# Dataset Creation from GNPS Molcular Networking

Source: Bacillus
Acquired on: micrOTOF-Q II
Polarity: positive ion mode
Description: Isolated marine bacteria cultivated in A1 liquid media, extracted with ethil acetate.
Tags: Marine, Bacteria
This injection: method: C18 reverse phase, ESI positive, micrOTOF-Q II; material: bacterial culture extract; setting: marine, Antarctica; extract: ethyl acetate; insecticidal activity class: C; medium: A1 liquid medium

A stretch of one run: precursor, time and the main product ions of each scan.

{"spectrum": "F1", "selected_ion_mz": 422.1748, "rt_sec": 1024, "peakList": [[111.049,3],[123.077,3],[256.093,4],[262.092,3],[263.079,35],[263.207,4],[264.083,7],[280.048,4],[281.090,4],[282.117,4],[290.097,3],[291.080,14],[292.201,3],[293.194,7],[302.214,4],[305.055,9],[307.142,3],[309.085,71],[310.084,9],[315.123,3],[328.070,6],[353.408,4],[362.262,5],[375.127,4],[376.163,35],[377.170,13],[384.296,3],[386.266,4],[403.287,5],[404.291,6],[405.163,8],[406.241,4],[409.163,4],[420.281,3],[420.452,4],[422.177,100]]}

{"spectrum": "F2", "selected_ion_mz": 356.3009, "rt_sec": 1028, "peakList": [[91.050,21],[100.073,20],[103.047,19],[105.057,75],[107.108,27],[113.026,21],[117.056,34],[119.083,20],[121.100,35],[123.090,29],[128.102,26],[129.064,27],[144.047,30],[148.092,27],[156.139,27],[171.112,21],[245.234,21],[268.217,20],[270.124,21],[280.081,26],[295.211,24],[302.313,26],[308.158,23],[312.148,23],[312.273,24],[313.143,26],[321.259,31],[322.275,30],[323.285,22],[331.016,28],[337.275,21],[338.250,32],[339.262,65],[340.242,100],[342.136,20],[354.182,28]]}

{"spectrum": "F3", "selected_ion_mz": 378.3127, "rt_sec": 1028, "peakList": [[92.053,2],[95.098,2],[98.093,14],[100.075,3],[108.074,3],[126.121,3],[152.064,3],[158.074,2],[259.116,3],[263.099,5],[283.118,2],[285.024,2],[289.131,3],[290.154,2],[294.231,3],[295.228,2],[300.043,3],[304.087,2],[307.075,3],[308.085,2],[309.110,2],[319.096,2],[321.214,2],[322.139,6],[335.104,3],[341.209,4],[342.275,2],[343.194,4],[357.294,2],[358.327,3],[359.160,3],[361.270,3],[376.172,4],[376.266,5],[376.349,10],[378.312,100]]}

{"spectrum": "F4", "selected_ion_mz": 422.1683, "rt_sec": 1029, "peakList": [[106.061,5],[108.006,4],[115.053,5],[124.071,5],[262.121,8],[263.085,57],[264.077,5],[269.170,5],[272.065,5],[281.093,23],[282.096,11],[289.146,5],[290.096,8],[291.076,22],[305.059,8],[309.088,100],[310.089,11],[312.065,6],[315.194,8],[325.232,5],[328.056,7],[330.204,4],[335.174,4],[340.238,5],[349.086,5],[351.112,5],[360.173,8],[364.245,7],[376.158,23],[376.311,4],[387.250,4],[404.168,7],[404.287,6],[405.216,7],[407.186,6],[420.279,22]]}

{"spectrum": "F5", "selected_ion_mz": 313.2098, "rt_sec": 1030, "peakList": [[94.065,11],[95.080,8],[96.039,10],[97.049,7],[101.049,2],[105.078,10],[107.068,9],[109.096,9],[121.064,12],[122.099,7],[123.117,4],[131.111,8],[139.027,9],[145.069,8],[146.069,10],[151.084,18],[154.125,11],[155.054,6],[213.139,5],[267.191,9],[269.142,2],[270.221,10],[277.218,4],[283.138,6],[284.117,8],[292.168,7],[292.936,3],[294.213,16],[295.243,4],[296.181,7],[296.281,11],[297.169,5],[311.215,10],[313.209,100]]}

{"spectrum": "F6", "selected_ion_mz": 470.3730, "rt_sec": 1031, "peakList": [[103.045,3],[105.066,14],[109.104,5],[115.079,3],[118.068,3],[123.080,6],[261.172,5],[262.105,4],[271.208,5],[273.078,3],[279.211,3],[284.134,3],[293.178,3],[317.123,4],[355.258,3],[363.198,3],[363.316,16],[365.270,4],[366.328,3],[377.676,3],[381.316,100],[382.315,25],[383.326,5],[394.166,3],[399.329,78],[400.328,17],[414.137,3],[415.323,4],[417.333,61],[418.335,6],[429.207,3],[433.279,5],[436.316,3],[437.318,3],[453.320,4],[468.280,11]]}

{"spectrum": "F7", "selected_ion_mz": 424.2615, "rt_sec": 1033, "peakList": [[92.057,2],[95.063,2],[105.066,3],[110.093,2],[115.066,2],[117.089,3],[136.067,3],[264.107,4],[265.170,4],[279.131,2],[281.101,3],[297.983,2],[309.103,6],[313.162,3],[322.071,3],[324.745,3],[325.240,2],[328.306,2],[338.135,2],[349.245,3],[355.264,14],[364.238,17],[373.300,2],[374.275,2],[376.162,4],[388.173,5],[391.211,2],[393.165,2],[404.280,3],[405.280,3],[407.186,2],[408.136,4],[409.160,2],[421.214,2],[422.286,59],[424.264,100]]}

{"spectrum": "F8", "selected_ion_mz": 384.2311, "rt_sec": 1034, "peakList": [[93.065,3],[98.005,4],[99.019,8],[105.068,5],[126.037,36],[145.098,2],[289.215,4],[331.271,3],[365.973,3],[366.210,100],[367.213,27],[368.216,6],[368.311,4],[369.227,3],[382.290,2]]}

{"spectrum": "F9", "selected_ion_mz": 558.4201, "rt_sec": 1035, "peakList": [[105.062,37],[261.230,23],[276.147,23],[283.154,31],[286.176,26],[291.068,23],[291.208,44],[296.139,23],[297.234,38],[315.213,23],[325.214,24],[347.061,23],[354.175,41],[355.256,28],[356.164,32],[359.191,23],[363.126,29],[364.118,29],[368.094,50],[374.273,24],[382.290,32],[396.138,40],[401.159,24],[418.176,23],[424.201,32],[468.212,35],[472.443,27],[481.212,33],[513.375,27],[518.258,25],[524.665,32],[539.389,33],[541.384,100],[542.390,34],[543.211,40],[556.210,34]]}

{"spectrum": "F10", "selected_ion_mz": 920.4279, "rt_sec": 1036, "peakList": [[97.028,23],[101.019,52],[103.035,33],[109.035,46],[127.041,26],[174.083,20],[264.069,24],[285.058,29],[295.095,44],[361.252,39],[362.259,91],[363.245,26],[379.261,37],[380.258,39],[380.376,24],[391.158,24],[399.218,29],[400.240,28],[401.110,41],[438.255,23],[455.136,21],[456.279,23],[457.112,54],[458.111,46],[469.269,23],[472.297,42],[490.138,26],[491.144,29],[508.123,42],[509.139,51],[526.126,28],[605.322,26],[625.319,84],[643.334,56],[663.311,100],[869.370,27]]}

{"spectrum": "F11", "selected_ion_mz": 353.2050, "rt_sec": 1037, "peakList": [[95.087,9],[106.064,7],[107.074,17],[109.071,8],[110.058,8],[111.123,7],[117.054,11],[118.072,7],[124.062,7],[128.069,7],[131.070,8],[133.077,7],[154.063,8],[181.081,13],[195.092,7],[243.259,7],[251.155,6],[255.089,29],[259.189,7],[263.078,15],[267.084,10],[268.054,8],[269.166,8],[294.147,6],[305.081,11],[305.223,6],[308.137,100],[309.017,8],[309.149,18],[312.114,6],[317.264,50],[320.130,8],[335.162,15],[351.238,31],[351.341,10],[353.203,37]]}

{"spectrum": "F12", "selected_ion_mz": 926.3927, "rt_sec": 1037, "peakList": [[271.208,34],[274.226,43],[287.067,37],[288.075,32],[297.969,39],[316.125,44],[318.131,43],[323.027,44],[331.266,45],[332.060,50],[353.192,39],[391.212,52],[408.246,46],[411.021,34],[420.163,38],[460.201,40],[473.299,32],[476.295,63],[479.201,100],[480.188,33],[482.161,49],[486.192,36],[501.078,32],[504.367,38],[514.523,32],[515.181,36],[524.315,37],[532.193,32],[541.309,41],[664.497,44],[665.299,47],[666.369,62],[763.228,35],[827.356,40],[870.141,49],[892.358,32]]}

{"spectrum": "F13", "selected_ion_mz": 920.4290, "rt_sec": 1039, "peakList": [[97.024,18],[101.019,14],[102.022,8],[109.032,8],[119.030,9],[264.081,9],[265.081,6],[361.250,23],[362.259,16],[363.257,14],[380.264,12],[381.267,7],[382.268,7],[402.116,9],[449.135,7],[450.161,7],[457.116,9],[470.270,7],[472.302,100],[473.309,73],[474.298,24],[489.111,9],[491.126,8],[507.132,13],[508.125,12],[509.140,17],[525.141,14],[526.162,6],[527.138,11],[606.303,6],[607.321,9],[624.334,6],[625.322,15],[642.335,8],[643.331,21],[663.325,14]]}

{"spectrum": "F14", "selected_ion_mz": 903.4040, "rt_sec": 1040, "peakList": [[97.022,43],[99.042,45],[119.026,43],[225.812,70],[271.142,51],[278.114,45],[300.097,43],[305.086,62],[319.206,43],[352.113,42],[359.009,50],[361.248,100],[362.261,56],[384.166,46],[386.351,54],[409.155,52],[422.314,38],[424.262,59],[425.102,49],[454.169,64],[456.263,56],[459.268,39],[472.294,58],[478.209,44],[496.232,52],[505.214,42],[506.335,45],[508.129,82],[549.286,39],[553.370,41],[570.292,43],[606.301,40],[625.309,62],[631.211,42],[639.322,44],[643.359,45]]}

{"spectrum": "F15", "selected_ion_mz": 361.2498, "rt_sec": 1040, "peakList": [[91.048,31],[95.078,13],[103.051,14],[104.060,13],[105.071,16],[106.086,11],[107.081,22],[121.072,19],[135.114,10],[136.060,21],[137.063,13],[142.073,13],[143.126,10],[180.104,13],[230.999,10],[257.199,11],[269.184,11],[270.141,15],[275.150,12],[279.175,29],[280.156,11],[291.144,13],[292.175,34],[298.104,13],[305.189,16],[316.212,14],[319.211,11],[320.273,11],[332.214,14],[339.996,14],[342.295,53],[343.232,12],[344.037,13],[346.240,26],[359.200,12],[361.246,100]]}

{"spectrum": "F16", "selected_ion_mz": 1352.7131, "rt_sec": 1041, "peakList": [[339.261,5],[361.252,2],[414.299,100],[415.301,31],[416.309,4],[432.310,27],[433.310,8],[450.320,81],[451.323,24],[452.329,3],[712.391,15],[713.393,6],[714.380,2],[899.632,5],[900.631,6],[901.633,2],[1352.718,3]]}

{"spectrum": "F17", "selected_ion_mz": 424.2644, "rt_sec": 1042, "peakList": [[91.052,1],[105.070,2],[115.048,1],[119.072,1],[193.229,1],[230.157,1],[262.208,1],[271.134,1],[277.135,1],[287.048,1],[309.088,1],[328.135,1],[329.108,1],[334.127,1],[337.235,1],[346.222,1],[347.091,1],[353.253,1],[355.262,4],[356.130,1],[360.120,1],[362.230,2],[363.143,1],[364.245,14],[365.253,5],[371.281,1],[372.243,1],[373.274,1],[382.152,1],[388.181,3],[389.203,1],[397.194,1],[406.207,1],[407.274,1],[422.265,7],[424.266,100]]}

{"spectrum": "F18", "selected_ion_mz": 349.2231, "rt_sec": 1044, "peakList": [[94.041,6],[105.068,15],[109.067,5],[112.076,7],[115.077,6],[117.056,8],[119.035,6],[135.066,7],[144.053,5],[147.055,6],[149.124,7],[157.106,5],[182.055,6],[261.223,7],[265.132,11],[271.063,10],[273.177,5],[274.162,5],[280.088,6],[281.080,8],[287.212,5],[289.180,10],[290.199,12],[292.123,7],[292.223,6],[294.092,6],[295.235,5],[306.154,11],[310.299,6],[313.216,100],[314.215,19],[315.210,16],[321.230,5],[322.223,5],[332.149,7],[347.265,8]]}

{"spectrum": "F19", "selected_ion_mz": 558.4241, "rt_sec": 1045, "peakList": [[97.055,10],[102.055,12],[117.089,40],[121.064,18],[129.111,12],[130.066,13],[171.087,11],[284.136,16],[289.214,15],[291.222,65],[297.130,27],[299.091,12],[303.122,11],[309.227,19],[322.006,10],[349.255,26],[350.247,10],[356.180,17],[357.173,17],[367.132,11],[367.267,32],[371.258,10],[375.154,13],[388.174,11],[407.303,28],[409.181,13],[416.142,11],[424.227,11],[481.170,13],[483.350,16],[494.387,12],[527.328,12],[534.161,12],[541.387,100],[542.396,25],[556.281,23]]}

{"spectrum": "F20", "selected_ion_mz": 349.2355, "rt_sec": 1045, "peakList": [[92.048,6],[105.063,16],[107.050,6],[108.054,8],[111.081,7],[122.103,9],[261.196,5],[266.075,6],[267.112,6],[273.025,5],[275.121,5],[279.072,9],[280.077,6],[282.094,9],[289.194,24],[290.196,16],[291.076,7],[292.080,9],[293.123,8],[303.158,8],[304.188,7],[305.155,6],[306.011,5],[311.324,7],[313.211,100],[314.216,24],[315.325,10],[316.198,14],[319.167,9],[321.213,17],[322.214,9],[330.143,27],[331.137,6],[332.199,8],[347.146,15],[347.265,8]]}

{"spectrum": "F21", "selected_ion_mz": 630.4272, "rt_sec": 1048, "peakList": [[105.055,3],[108.037,3],[119.077,4],[121.130,2],[231.956,2],[271.224,3],[280.184,2],[306.188,2],[328.020,3],[332.029,3],[343.167,2],[347.025,4],[349.023,3],[355.153,2],[360.156,3],[366.136,2],[366.248,2],[367.099,3],[395.212,2],[396.326,7],[397.339,5],[401.109,2],[441.163,3],[442.341,8],[443.330,8],[498.213,3],[517.354,2],[554.910,2],[564.198,2],[571.385,61],[572.397,21],[580.402,3],[592.156,3],[628.128,3],[628.386,5],[630.428,100]]}

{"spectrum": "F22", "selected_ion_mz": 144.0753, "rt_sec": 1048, "peakList": [[98.004,23],[99.990,11],[112.018,20],[113.036,100],[114.024,28],[126.031,47]]}

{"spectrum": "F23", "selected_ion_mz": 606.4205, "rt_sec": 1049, "peakList": [[97.023,20],[133.084,36],[267.135,19],[271.190,35],[289.206,27],[291.040,17],[298.089,17],[306.160,18],[317.094,17],[330.288,17],[333.232,22],[337.139,21],[343.104,17],[345.133,17],[347.036,82],[347.226,17],[348.045,20],[349.103,20],[357.103,20],[366.147,18],[391.309,18],[407.228,18],[414.983,31],[416.999,46],[417.993,36],[447.276,18],[453.230,18],[464.215,27],[482.200,21],[492.145,17],[522.775,20],[527.370,23],[571.367,100],[572.394,29],[573.356,21],[604.298,62]]}

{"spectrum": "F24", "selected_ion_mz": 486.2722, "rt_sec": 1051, "peakList": [[98.101,24],[99.034,26],[101.019,67],[103.032,35],[107.085,34],[109.030,48],[119.033,23],[133.101,26],[145.054,31],[271.192,24],[273.185,29],[282.073,24],[283.163,31],[307.134,31],[313.201,29],[321.846,27],[344.137,26],[354.149,23],[355.173,25],[363.161,24],[399.149,23],[405.733,23],[413.308,100],[414.309,31],[420.305,24],[424.308,24],[427.183,23],[431.328,34],[449.344,98],[449.484,26],[450.352,47],[452.188,29],[453.290,23],[467.223,23],[475.256,25],[484.244,67]]}

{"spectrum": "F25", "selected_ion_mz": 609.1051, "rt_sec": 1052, "peakList": [[95.007,11],[174.088,11],[289.204,12],[314.218,13],[320.277,13],[326.239,11],[329.088,14],[337.171,16],[346.022,20],[347.034,100],[348.033,23],[349.038,10],[353.122,13],[353.248,20],[371.219,12],[389.204,12],[399.193,15],[412.190,11],[422.153,11],[430.235,12],[460.328,14],[526.113,11],[528.358,11],[532.270,14],[559.364,11],[572.383,14],[573.390,14],[576.275,17],[589.388,16],[590.268,12],[591.313,15],[594.293,14],[606.253,14],[606.408,12],[607.326,13],[607.390,17]]}

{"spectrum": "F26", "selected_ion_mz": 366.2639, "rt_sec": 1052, "peakList": [[95.083,46],[96.043,35],[98.063,50],[99.089,35],[105.062,42],[105.998,37],[107.002,42],[108.053,40],[114.137,40],[118.094,42],[120.073,41],[121.061,46],[123.043,35],[128.980,50],[131.079,65],[138.094,35],[143.067,38],[144.072,34],[150.041,34],[157.117,70],[217.194,42],[264.076,41],[280.168,38],[282.090,42],[283.086,35],[283.171,42],[301.289,36],[306.071,39],[309.202,38],[324.082,42],[329.120,55],[332.059,40],[349.244,100],[350.259,72],[364.258,88],[366.266,94]]}

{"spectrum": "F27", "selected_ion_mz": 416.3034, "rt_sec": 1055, "peakList": [[95.081,35],[104.053,10],[105.065,19],[107.086,13],[109.100,23],[118.061,10],[125.091,17],[130.081,11],[132.105,18],[265.176,14],[269.117,16],[270.087,11],[275.136,10],[285.055,11],[292.250,17],[299.259,10],[302.100,35],[303.050,14],[318.123,16],[321.198,11],[322.114,11],[324.249,13],[333.131,10],[334.303,20],[337.272,11],[338.269,100],[339.275,35],[339.380,16],[340.258,10],[350.294,14],[366.289,10],[380.311,95],[381.314,12],[382.170,12],[385.166,10],[386.152,11]]}

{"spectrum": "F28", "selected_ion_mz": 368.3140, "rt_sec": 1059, "peakList": [[95.087,70],[105.071,55],[109.094,58],[112.075,100],[122.005,71],[130.081,54],[136.070,59],[157.125,67],[209.982,59],[268.147,88],[270.043,59],[271.097,56],[279.121,55],[280.143,52],[285.161,54],[287.216,58],[290.177,74],[294.182,64],[295.118,56],[298.171,64],[302.146,74],[307.168,55],[319.084,54],[321.114,62],[323.305,54],[324.171,61],[325.059,54],[331.248,65],[333.102,77],[348.265,78],[349.229,54],[350.178,56],[350.250,70],[351.239,59],[366.144,88],[366.254,78]]}

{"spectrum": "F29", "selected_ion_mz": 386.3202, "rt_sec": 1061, "peakList": [[95.084,2],[105.070,3],[114.088,5],[116.067,6],[120.041,2],[130.056,3],[133.043,2],[136.059,2],[268.110,3],[268.218,3],[280.163,3],[290.285,2],[299.117,3],[305.012,4],[316.251,4],[320.260,4],[327.092,5],[331.233,2],[332.284,4],[339.266,2],[340.111,6],[342.134,4],[342.277,3],[350.304,7],[352.264,7],[353.257,3],[366.259,13],[367.116,3],[368.188,4],[368.316,100],[369.313,29],[370.148,4],[370.317,2],[371.250,5],[384.282,14],[386.325,14]]}

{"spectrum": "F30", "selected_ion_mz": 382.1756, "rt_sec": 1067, "peakList": [[95.058,5],[97.016,5],[98.005,5],[99.023,24],[106.058,4],[112.068,4],[116.071,27],[119.061,6],[121.069,8],[122.060,6],[126.036,70],[127.040,9],[144.065,12],[151.085,7],[264.060,5],[270.051,6],[275.157,4],[281.102,16],[303.002,6],[313.158,6],[319.187,5],[320.260,13],[336.215,6],[338.129,6],[338.309,6],[340.132,5],[348.249,10],[353.120,7],[363.065,5],[364.147,6],[366.017,5],[366.162,5],[366.270,36],[380.114,6],[380.322,17],[382.180,100]]}
